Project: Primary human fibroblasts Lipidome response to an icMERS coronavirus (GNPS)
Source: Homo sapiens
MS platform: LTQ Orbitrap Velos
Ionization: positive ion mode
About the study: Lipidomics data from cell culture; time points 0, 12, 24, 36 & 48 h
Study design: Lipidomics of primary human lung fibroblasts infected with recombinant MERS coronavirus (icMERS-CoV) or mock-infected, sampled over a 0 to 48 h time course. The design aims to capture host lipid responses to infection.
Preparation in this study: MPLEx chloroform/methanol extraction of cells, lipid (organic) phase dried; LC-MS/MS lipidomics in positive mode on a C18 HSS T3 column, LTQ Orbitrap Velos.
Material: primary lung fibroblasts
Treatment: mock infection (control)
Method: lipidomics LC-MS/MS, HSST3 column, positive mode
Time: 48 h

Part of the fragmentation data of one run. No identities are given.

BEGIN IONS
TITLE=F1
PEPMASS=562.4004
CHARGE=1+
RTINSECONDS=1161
418.3411 13
431.3601 12
450.4464 24
475.4231 16
502.4283 31
503.3219 24
504.4160 21
526.5893 15
527.4135 22
530.4562 18
543.5211 25
544.4188 100
545.3912 48
550.5669 21
END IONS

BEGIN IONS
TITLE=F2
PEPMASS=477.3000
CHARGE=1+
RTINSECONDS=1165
95.0854 5
102.1275 100
109.1010 5
123.0799 4
123.1168 5
308.1124 14
309.1148 14
364.1732 32
365.1765 40
365.2648 6
421.1747 7
421.2429 7
433.2300 4
434.2356 28
END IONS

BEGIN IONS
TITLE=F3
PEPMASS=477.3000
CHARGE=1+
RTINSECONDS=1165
363.2157 2
364.2660 6
365.2488 11
419.3220 7
420.3305 39
421.2976 100
459.4496 6
END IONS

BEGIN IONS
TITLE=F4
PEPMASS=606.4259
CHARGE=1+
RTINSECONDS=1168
132.0926 16
184.0486 42
265.2180 59
267.2796 17
493.4752 45
494.4684 71
548.5211 17
551.2446 15
587.5776 21
588.5898 100
589.5206 36
594.8350 29
595.6476 13
597.3671 15
END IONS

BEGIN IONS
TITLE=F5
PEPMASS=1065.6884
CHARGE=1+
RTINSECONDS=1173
590.4423 43
591.3479 100
706.6945 39
724.5878 44
841.3092 53
936.7650 50
944.4865 42
1004.9751 49
1005.7509 39
1010.0614 46
1012.7546 41
1034.3212 47
1047.9020 84
1048.8481 49
END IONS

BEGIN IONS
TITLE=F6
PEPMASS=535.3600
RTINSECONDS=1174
419.2713 5
422.3959 9
423.3774 7
474.5662 4
475.3731 100
476.5752 11
477.4553 8
479.3569 7
489.5074 4
499.5037 5
503.4293 5
516.5786 4
517.4451 43
518.4360 16
END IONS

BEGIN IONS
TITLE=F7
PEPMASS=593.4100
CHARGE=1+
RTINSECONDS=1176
480.7439 5
481.4829 9
489.6656 5
519.5551 5
533.3347 16
534.4769 30
535.4059 100
536.4133 5
537.3894 6
557.6520 8
561.6096 6
575.4410 46
576.4861 20
585.1085 12
END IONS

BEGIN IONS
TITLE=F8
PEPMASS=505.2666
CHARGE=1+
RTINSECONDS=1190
123.0907 4
136.0256 100
162.1430 4
218.1099 25
411.3054 17
417.1375 3
445.4254 15
446.4167 8
447.4077 3
449.2926 6
458.3304 22
469.3966 3
487.4296 19
488.3244 2
END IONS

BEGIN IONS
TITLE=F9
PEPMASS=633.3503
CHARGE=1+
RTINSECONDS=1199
216.0571 21
298.1685 2
383.2470 7
419.2602 47
501.3613 3
567.3765 7
570.3741 3
597.4286 100
598.2847 3
615.5732 3
END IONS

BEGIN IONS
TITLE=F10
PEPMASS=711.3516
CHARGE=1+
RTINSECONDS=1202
133.0853 2
140.1430 6
184.0731 5
255.2308 8
256.2366 2
283.2642 3
313.1187 2
369.1816 16
443.2402 4
502.3248 2
597.2366 28
653.2983 100
678.4077 20
END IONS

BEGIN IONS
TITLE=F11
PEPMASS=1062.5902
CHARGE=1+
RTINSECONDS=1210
493.4221 13
656.1635 19
687.4520 13
692.6061 11
778.9484 13
877.6384 14
923.9204 12
977.6945 27
999.7474 11
1004.6282 14
1009.7377 13
1023.7902 22
1044.6982 44
1045.7267 100
END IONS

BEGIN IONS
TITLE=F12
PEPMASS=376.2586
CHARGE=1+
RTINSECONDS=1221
159.0785 16
233.1647 23
247.2712 10
292.2089 13
293.2642 44
299.2669 45
302.3540 16
316.2175 8
330.3583 9
341.3619 13
344.3445 10
357.4292 13
358.3201 100
359.3434 49
END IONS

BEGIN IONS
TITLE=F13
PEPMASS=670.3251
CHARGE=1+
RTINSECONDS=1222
255.2347 9
281.2274 6
557.4647 9
558.5276 7
593.5455 14
597.4238 5
610.4116 6
611.4836 11
612.5465 6
621.4975 10
636.4614 27
638.5251 10
652.5523 43
653.4651 100
END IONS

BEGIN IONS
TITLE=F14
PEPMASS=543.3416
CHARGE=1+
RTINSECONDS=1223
431.3074 18
467.2461 17
469.4566 29
483.3569 28
485.4312 24
487.2504 19
508.2836 18
511.5109 44
524.7949 22
525.4595 100
526.4094 57
531.9668 46
534.4133 12
535.0788 47
END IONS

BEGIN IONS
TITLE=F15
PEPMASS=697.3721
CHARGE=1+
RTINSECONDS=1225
184.0732 8
255.2309 10
256.2351 9
283.2617 7
309.2780 6
369.1813 43
433.1533 10
527.1978 4
577.5198 7
583.2571 15
599.5009 5
611.3248 63
639.3192 100
697.3696 28
END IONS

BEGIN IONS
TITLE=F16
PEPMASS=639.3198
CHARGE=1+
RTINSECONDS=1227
369.2722 10
433.2392 3
583.3914 19
611.4385 100
612.2057 5
621.4408 5
END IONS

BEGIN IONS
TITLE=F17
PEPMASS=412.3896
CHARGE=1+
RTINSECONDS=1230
269.2274 26
289.2327 12
348.3568 96
349.3777 44
352.3526 26
364.3907 93
365.3936 75
366.3673 12
367.3453 10
377.4001 11
380.4588 8
393.3490 11
394.3441 60
395.3214 100
END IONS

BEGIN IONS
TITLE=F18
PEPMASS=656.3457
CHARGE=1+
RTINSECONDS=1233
199.1407 34
215.1823 21
463.3523 45
479.3586 14
581.4340 15
597.5497 10
598.5420 12
599.4671 12
600.3425 37
605.4491 26
607.3170 12
611.6345 13
638.5588 46
639.4769 100
END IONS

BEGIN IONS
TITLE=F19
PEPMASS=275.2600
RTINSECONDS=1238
89.0458 24
107.0507 100
135.0377 4
149.0473 5
163.1518 5
165.0482 3
177.1811 4
191.1275 30
201.1618 2
205.1812 4
219.1454 6
233.2097 2
257.1858 30
258.1431 5
END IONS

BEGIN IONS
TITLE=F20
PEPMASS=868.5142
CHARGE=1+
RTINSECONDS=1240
202.0973 7
216.1258 34
298.2026 23
324.3019 11
371.2753 100
453.3383 49
499.3810 45
571.4159 18
581.4861 36
654.5707 65
693.5394 6
699.4998 10
736.6669 20
821.6377 38
END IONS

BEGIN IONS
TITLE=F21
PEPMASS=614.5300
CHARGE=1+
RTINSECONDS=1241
140.0911 6
348.3335 2
363.3255 2
364.3099 4
460.4741 16
475.4855 25
476.4629 33
486.5292 2
501.5307 9
502.5078 97
503.4604 100
504.1123 6
599.5861 2
END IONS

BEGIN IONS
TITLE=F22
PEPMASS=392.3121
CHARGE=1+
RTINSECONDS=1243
192.1640 4
220.2050 9
221.1985 15
222.1920 6
233.2552 4
238.2225 5
250.2113 32
261.2466 5
262.2623 75
264.1953 4
276.2719 7
347.3668 8
374.3558 100
375.3000 12
END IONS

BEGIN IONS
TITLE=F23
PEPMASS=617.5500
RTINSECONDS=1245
140.0633 2
365.2850 3
366.3490 3
461.4449 5
462.4942 7
476.4413 5
477.4513 24
478.4914 32
503.5281 15
504.4812 77
505.4597 100
506.0984 5
561.3712 3
599.5065 4
END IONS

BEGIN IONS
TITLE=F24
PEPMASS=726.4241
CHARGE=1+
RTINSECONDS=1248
255.2244 3
392.4318 3
627.6212 9
628.5963 8
639.3810 100
640.0980 5
666.6320 5
667.7449 3
691.5229 3
694.7351 4
707.6097 4
708.5184 8
709.5483 11
END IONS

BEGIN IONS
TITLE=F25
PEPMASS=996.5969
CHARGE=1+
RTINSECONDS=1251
216.0908 21
298.1819 26
367.3653 3
499.4522 25
581.4755 100
699.5137 17
742.5250 2
782.5808 90
808.6484 3
821.7023 5
864.6715 75
978.5857 2
END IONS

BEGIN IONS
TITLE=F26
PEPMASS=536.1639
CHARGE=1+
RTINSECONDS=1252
116.1067 14
149.0445 50
167.0549 13
221.0838 10
223.0629 11
239.0943 6
281.0503 62
299.0609 100
341.0166 8
344.9754 20
359.0273 14
415.0353 45
417.8559 6
476.8684 7
END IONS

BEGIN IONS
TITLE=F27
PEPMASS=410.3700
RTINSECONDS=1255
224.2461 8
279.2358 7
280.1734 8
282.2856 7
337.3048 7
352.3724 100
353.3237 11
364.4327 7
374.4397 8
375.3519 7
378.4023 9
391.4129 31
392.3881 94
393.4048 25
END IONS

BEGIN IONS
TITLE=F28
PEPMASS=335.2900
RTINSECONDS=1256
95.0917 9
109.0959 9
123.0985 11
137.1206 8
165.1823 7
179.1789 9
237.1951 7
251.2080 8
279.2769 10
289.2822 8
299.3160 18
307.2684 8
317.3013 100
318.3312 10
END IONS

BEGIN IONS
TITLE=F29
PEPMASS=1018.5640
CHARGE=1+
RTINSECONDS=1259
493.4274 32
549.4988 46
581.4772 23
615.4775 27
663.2904 20
777.5854 73
793.5342 18
832.1342 19
833.6722 59
864.7268 100
900.6495 24
931.7727 25
1000.8828 63
1001.7826 73
END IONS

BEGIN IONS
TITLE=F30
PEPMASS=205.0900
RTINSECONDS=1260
67.0388 3
91.1196 3
113.1272 8
121.1509 30
131.1288 2
135.1678 91
137.1716 4
147.1450 17
149.0728 100
151.1377 3
159.1937 9
161.1967 14
187.1602 86
187.9954 5
END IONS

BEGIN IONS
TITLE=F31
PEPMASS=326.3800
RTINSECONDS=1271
267.2679 1
268.2993 1
284.2946 3
298.3101 39
308.2942 1
326.3775 100
END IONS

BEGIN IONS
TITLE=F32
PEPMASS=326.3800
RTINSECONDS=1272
95.0939 3
111.1173 3
165.1889 4
183.1570 3
186.2174 3
200.1679 14
224.2466 3
269.1565 5
270.2537 7
284.3448 46
290.3378 9
291.3468 7
308.3442 100
309.2878 21
END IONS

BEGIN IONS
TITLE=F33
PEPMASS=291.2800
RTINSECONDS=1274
109.0694 10
121.0474 8
123.0623 9
137.1357 8
151.0179 11
163.1741 9
179.0471 27
193.1385 10
207.1706 10
221.1861 9
235.2228 12
249.1189 10
273.2087 100
274.1826 17
END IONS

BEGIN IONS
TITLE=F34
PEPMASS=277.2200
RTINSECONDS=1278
111.0994 12
135.0450 16
137.0866 13
146.0860 10
149.1148 13
151.1242 10
160.9906 6
163.0584 8
165.0665 25
175.0719 6
189.2055 5
193.1175 10
203.1469 100
259.1665 65
END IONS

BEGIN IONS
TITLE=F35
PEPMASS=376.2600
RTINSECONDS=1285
293.1853 1
376.2586 100
END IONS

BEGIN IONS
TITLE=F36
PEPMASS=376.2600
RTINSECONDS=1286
157.0909 8
208.0310 12
293.1995 36
302.2347 10
303.3178 11
319.3715 14
320.3212 16
330.3773 15
334.6762 16
335.3870 13
341.3342 12
357.4399 11
358.3119 100
359.2767 45
END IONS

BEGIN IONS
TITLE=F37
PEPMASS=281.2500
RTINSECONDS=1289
137.1007 7
151.1431 8
165.1536 11
169.1504 8
179.1685 9
183.1522 7
197.1880 12
207.2045 15
211.1732 7
235.2402 43
245.2215 22
246.2342 16
263.2570 100
264.2545 37
END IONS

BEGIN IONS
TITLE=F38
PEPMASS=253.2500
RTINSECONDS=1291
95.0210 11
109.0982 15
111.1517 8
123.0739 14
125.1099 8
137.1139 9
151.1251 14
183.1485 5
193.1596 7
197.1469 18
207.1523 11
211.1840 6
217.1520 17
235.2141 100
END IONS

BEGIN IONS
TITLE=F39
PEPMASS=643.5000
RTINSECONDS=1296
133.0856 2
309.2784 5
377.2528 1
378.2607 1
445.3154 10
475.3132 2
489.3781 3
501.3786 1
531.3757 34
557.4402 7
643.5001 100
END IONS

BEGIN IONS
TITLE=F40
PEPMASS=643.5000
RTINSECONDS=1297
309.2687 5
377.2862 2
378.2488 6
445.3609 16
475.3430 4
489.4158 4
501.3885 4
531.4172 100
532.0620 6
557.4573 17
613.5751 3
625.4769 3
634.7826 3
643.5062 3
END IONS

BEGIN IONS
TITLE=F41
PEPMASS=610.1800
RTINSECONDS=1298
149.0446 11
167.0551 3
221.0839 20
239.0945 13
266.9985 2
281.0505 10
285.0090 14
299.0611 16
344.9760 3
355.0693 100
400.9839 7
415.0355 10
418.9944 5
489.0548 4
END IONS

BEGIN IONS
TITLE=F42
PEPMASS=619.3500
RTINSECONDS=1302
227.2138 2
309.2836 53
506.4447 3
507.4218 5
581.4281 100
582.0651 4
583.4102 23
601.5790 5
610.9438 43
END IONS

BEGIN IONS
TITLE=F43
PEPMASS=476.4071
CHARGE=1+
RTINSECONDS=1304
209.1270 4
235.1154 3
321.2722 7
363.2957 5
364.2734 100
365.2794 4
415.2284 3
419.2741 3
420.2614 9
433.3078 5
441.3154 2
457.4445 3
458.3557 12
459.3159 14
END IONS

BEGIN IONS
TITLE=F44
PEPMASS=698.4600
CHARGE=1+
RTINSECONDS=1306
351.2733 4
369.2442 4
600.6269 4
611.3891 16
621.4549 10
639.2310 6
640.5480 5
648.5114 20
649.5097 100
663.6351 4
664.5412 92
666.4382 45
680.5261 9
681.5250 8
END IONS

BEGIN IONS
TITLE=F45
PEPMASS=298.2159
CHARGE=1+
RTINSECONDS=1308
142.1734 4
153.1408 3
166.0106 4
183.1805 3
186.1649 5
238.2738 5
239.2766 4
253.2628 15
256.2412 9
261.2840 8
262.2446 17
267.2272 19
280.3119 100
281.2370 25
END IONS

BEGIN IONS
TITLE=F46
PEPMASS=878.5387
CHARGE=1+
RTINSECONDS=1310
615.6322 15
654.0637 14
693.7178 14
700.6881 12
783.8107 12
791.7083 72
818.5536 13
820.5806 17
837.5848 12
846.6371 23
848.6775 15
855.9783 12
860.8003 96
861.6493 100
END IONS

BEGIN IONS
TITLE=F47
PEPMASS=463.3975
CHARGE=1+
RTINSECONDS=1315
98.0963 3
123.1165 2
140.1067 21
197.1505 58
223.1660 3
237.1817 3
279.2284 8
280.1874 2
309.2753 52
335.2903 2
351.2732 100
391.3535 6
405.3329 7
463.4011 71
END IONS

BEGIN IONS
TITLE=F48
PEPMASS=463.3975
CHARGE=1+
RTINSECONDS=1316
197.1884 4
309.3252 28
351.3156 100
352.0053 7
355.8782 2
391.4536 5
403.3760 4
405.3867 10
407.3265 3
417.3623 2
418.4782 2
427.2612 2
445.4666 27
446.2556 11
END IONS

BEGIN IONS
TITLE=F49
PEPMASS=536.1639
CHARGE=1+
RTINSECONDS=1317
104.1069 13
149.0445 54
167.0551 15
184.0729 35
221.0839 11
223.0630 10
239.0943 7
281.0504 63
299.0610 100
326.9653 5
341.0168 9
344.9757 20
359.0275 16
415.0355 44
END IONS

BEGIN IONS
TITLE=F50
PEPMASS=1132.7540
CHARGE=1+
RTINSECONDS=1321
99.0444 4
133.0854 11
155.0690 3
171.1374 12
199.1685 8
227.1999 13
309.2781 100
END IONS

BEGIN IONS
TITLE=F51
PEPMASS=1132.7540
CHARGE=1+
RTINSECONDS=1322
309.2682 41
335.3595 2
353.3032 3
441.3206 5
613.5963 3
807.6670 6
1071.8903 3
1115.3031 20
1115.9099 100
END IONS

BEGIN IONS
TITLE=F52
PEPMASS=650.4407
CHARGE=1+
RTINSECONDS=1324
149.0597 5
184.0264 98
283.2845 3
307.2665 38
439.3753 2
631.7988 2
632.7867 9
633.5804 100
END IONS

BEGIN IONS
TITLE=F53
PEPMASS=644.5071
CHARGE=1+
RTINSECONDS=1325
377.3221 3
378.3380 4
419.3327 3
475.4445 11
489.3914 7
490.4596 22
491.4644 10
532.4607 40
533.4387 100
534.1780 3
555.4913 43
609.4457 6
627.6180 7
628.5649 91
END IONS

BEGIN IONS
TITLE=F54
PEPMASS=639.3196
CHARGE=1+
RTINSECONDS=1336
369.2062 13
433.1932 4
527.2963 2
583.3362 31
611.3725 100
612.0707 5
621.3571 6
END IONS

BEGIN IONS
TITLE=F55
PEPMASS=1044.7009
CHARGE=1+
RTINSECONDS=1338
309.2411 59
309.8488 4
335.2844 2
353.3524 4
441.3663 3
569.4604 2
719.4686 4
939.7253 2
983.8345 3
1027.1713 11
1027.7958 100
END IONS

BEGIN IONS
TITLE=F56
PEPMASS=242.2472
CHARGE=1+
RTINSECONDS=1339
96.8852 11
124.1495 5
135.1499 6
149.1938 5
169.0325 6
171.1532 9
172.2200 9
200.1922 78
201.0870 8
206.2123 28
207.2464 8
224.2169 100
225.2818 40
226.0708 6
END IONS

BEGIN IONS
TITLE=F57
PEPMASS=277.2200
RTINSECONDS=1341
69.0455 4
111.1090 13
123.0808 3
135.0738 8
137.0630 5
146.0867 6
149.0508 10
151.0728 8
163.1039 16
165.0984 10
175.0947 100
203.0873 5
221.1570 5
259.2051 33
END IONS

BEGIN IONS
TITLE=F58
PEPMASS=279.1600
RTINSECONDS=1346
148.9996 18
165.1648 2
167.0458 2
176.1368 3
177.2056 2
205.0410 100
221.2255 2
233.2818 2
243.2542 2
261.2585 18
END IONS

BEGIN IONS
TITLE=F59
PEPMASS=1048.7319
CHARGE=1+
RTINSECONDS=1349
309.3166 71
335.3495 5
353.3305 11
397.3729 3
441.3609 8
485.4404 4
529.3993 2
573.4751 2
723.5533 4
987.9235 4
1030.9464 8
1031.8608 100
END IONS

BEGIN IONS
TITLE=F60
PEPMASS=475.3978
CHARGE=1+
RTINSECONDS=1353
209.1016 4
321.2811 26
363.3073 100
364.4365 2
403.4048 10
419.2150 20
457.4051 8
460.3941 21
466.2928 3
END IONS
